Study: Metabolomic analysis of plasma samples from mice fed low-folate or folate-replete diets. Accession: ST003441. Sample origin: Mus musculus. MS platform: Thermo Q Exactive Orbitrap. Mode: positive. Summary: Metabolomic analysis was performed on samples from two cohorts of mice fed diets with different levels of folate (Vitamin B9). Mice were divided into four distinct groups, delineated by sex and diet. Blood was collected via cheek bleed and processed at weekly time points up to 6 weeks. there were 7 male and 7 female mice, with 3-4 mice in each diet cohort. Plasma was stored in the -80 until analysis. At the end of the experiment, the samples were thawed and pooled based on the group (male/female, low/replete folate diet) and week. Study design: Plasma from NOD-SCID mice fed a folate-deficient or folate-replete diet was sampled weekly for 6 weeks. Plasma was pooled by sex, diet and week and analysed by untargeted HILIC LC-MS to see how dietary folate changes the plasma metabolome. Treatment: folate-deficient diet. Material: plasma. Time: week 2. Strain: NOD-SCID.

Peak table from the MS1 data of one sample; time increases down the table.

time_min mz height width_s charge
3.51 287.160 1.1e5 32 -
3.53 185.092 8.1e5 23 1
3.53 233.092 4.8e5 22 1
3.53 243.206 2.6e5 31 -
3.53 184.170 1.1e5 44 -
3.53 287.107 1.0e5 17 -
3.53 212.112 7.5e4 10 -
3.55 210.112 1.1e5 28 -
3.57 263.102 3.4e5 30 -
3.57 319.165 1.3e5 24 -
3.57 89.618 1.2e5 7 -
3.57 209.129 1.2e5 43 -
3.57 175.090 1.1e5 117 -
3.57 139.075 7.6e4 18 -
3.59 286.103 8.0e5 19 -
3.59 109.032 1.7e5 13 -
3.59 836.411 1.5e5 19 -
3.59 90.066 1.5e5 10 -
3.59 181.134 1.3e5 43 -
3.59 151.112 1.1e5 102 -
3.59 244.119 1.0e5 93 -
3.59 214.108 8.7e4 49 -
3.59 746.569 8.3e4 12 -
3.59 186.076 7.9e4 13 -
3.59 240.123 7.3e4 6 -
3.61 232.145 1.9e5 25 -
3.61 205.108 1.1e5 106 -
3.61 367.159 9.7e4 25 -
3.61 92.008 8.2e4 13 -
3.61 90.177 7.6e4 12 -
3.61 225.123 7.5e4 8 -
3.63 308.085 2.0e5 17 -
3.63 113.035 1.3e5 14 -
3.63 232.062 8.4e4 20 -
3.63 207.088 8.3e4 7 -
3.63 744.553 7.9e4 16 -
3.65 103.087 6.4e5 7 -
3.65 142.086 3.8e5 34 -
3.65 205.118 3.7e5 19 -
3.65 377.145 3.2e5 23 -
3.65 111.092 2.8e5 5 -
3.65 160.097 2.7e5 20 -
3.65 232.142 2.0e5 26 -
3.65 99.092 1.3e5 6 -
3.65 232.139 1.0e5 31 -
3.67 121.040 6.2e5 16 -
3.67 139.050 4.1e5 20 -
3.67 113.071 3.1e5 111 -
3.67 245.149 3.1e5 46 -
3.67 240.102 3.0e5 18 -
3.67 85.028 2.4e5 24 -
3.67 233.152 1.5e5 32 -
3.67 145.097 1.2e5 25 -
3.67 236.073 1.1e5 78 -
3.67 261.121 1.0e5 84 -
3.67 144.102 9.3e4 44 -
3.67 621.564 8.2e4 11 -
3.67 168.077 7.6e4 27 -
3.69 90.065 1.5e5 7 -
3.69 87.044 1.1e5 176 -
3.69 396.916 1.1e5 70 -
3.69 216.124 8.7e4 46 -
3.69 170.081 8.0e4 26 -
3.71 212.177 1.6e5 68 -
3.71 120.044 1.3e5 16 -
3.71 250.988 1.3e5 92 -
3.71 89.618 1.2e5 18 -
3.71 87.175 1.1e5 39 -
3.71 115.075 9.8e4 42 -
3.71 184.108 7.6e4 19 -
3.71 200.165 7.3e4 6 -
3.73 204.123 8.5e5 30 1
3.73 159.113 7.8e4 8 -
3.75 229.155 6.8e5 38 -
3.75 128.954 1.3e5 61 -
3.75 183.102 9.8e4 73 -
3.75 115.095 8.3e4 7 -
3.77 151.061 4.0e5 19 -
3.77 271.074 2.2e5 23 -
3.77 241.093 1.2e5 14 -
3.77 312.130 1.2e5 23 -
3.77 283.104 8.2e4 11 -
3.79 118.123 2.7e5 19 -
3.79 90.066 1.5e5 27 -
3.79 180.088 1.1e5 31 -
3.79 420.332 9.9e4 23 -
3.79 120.056 8.0e4 24 -
3.81 132.102 1.8e5 22 -
3.81 195.123 1.0e5 36 -
3.83 842.736 8.5e4 11 -
3.85 151.116 1.8e5 22 -
3.85 146.081 1.6e5 23 -
3.85 230.158 1.2e5 44 -
3.85 116.016 8.2e4 22 -
3.87 84.508 1.9e5 5 -
3.87 124.039 1.8e5 25 -
3.87 158.118 1.1e5 53 -
3.89 172.072 2.5e5 11 -
3.89 209.102 2.1e5 35 -
3.89 143.154 8.8e4 42 -
